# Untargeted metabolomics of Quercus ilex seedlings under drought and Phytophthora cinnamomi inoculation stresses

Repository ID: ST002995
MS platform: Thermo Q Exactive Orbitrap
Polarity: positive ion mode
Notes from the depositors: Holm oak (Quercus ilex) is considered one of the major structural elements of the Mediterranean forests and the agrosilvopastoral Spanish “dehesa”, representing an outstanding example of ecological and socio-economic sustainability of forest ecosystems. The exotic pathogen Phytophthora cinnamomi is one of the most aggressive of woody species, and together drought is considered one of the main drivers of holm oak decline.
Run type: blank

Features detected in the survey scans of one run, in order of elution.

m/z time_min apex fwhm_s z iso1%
770.8498 11.58 3.7e5 6 - -
201.0366 11.58 3.6e5 5 - -
197.0417 11.58 3.0e5 8 - -
120.0195 11.58 2.6e5 6 - -
447.3449 11.59 1.5e6 3 1 31
201.1010 11.59 7.7e5 10 - -
506.4197 11.59 4.1e5 2 - -
83.0101 11.59 3.6e5 53 - -
470.8891 11.59 3.0e5 12 - -
485.3021 11.59 9.0e5 3 - -
408.9183 11.59 4.3e5 60 - -
758.8159 11.60 4.1e5 57 - -
331.2085 11.60 3.9e5 5 - -
267.1199 11.60 3.6e5 31 - -
106.9994 11.60 3.0e5 8 - -
220.9667 11.60 2.6e5 1 - -
374.8579 11.61 3.3e5 7 - -
167.9878 11.61 2.7e5 3 - -
116.9924 11.61 2.7e5 3 - -
116.9815 11.62 1.4e6 9 - -
394.3459 11.62 5.4e5 2 - -
285.1305 11.62 3.0e5 3 - -
167.0676 11.62 2.7e5 9 - -
216.9791 11.62 3.2e5 14 - -
362.3387 11.63 1.3e6 2 - -
340.3569 11.63 4.6e5 1 - -
233.1468 11.63 3.4e5 7 - -
900.8080 11.63 3.0e5 3 - -
167.0645 11.63 2.8e5 2 - -
224.9270 11.63 2.8e5 5 - -
521.3804 11.63 7.6e5 2 - -
298.9531 11.63 3.5e5 28 - -
202.9457 11.63 2.8e5 4 - -
228.9554 11.63 2.7e5 4 - -
214.9986 11.63 2.7e5 4 - -
133.0411 11.63 2.4e5 2 - -
405.2592 11.63 2.3e5 3 - -
186.0450 11.64 2.8e5 3 - -
212.1002 11.64 2.8e5 3 - -
548.8372 11.64 2.6e5 3 - -
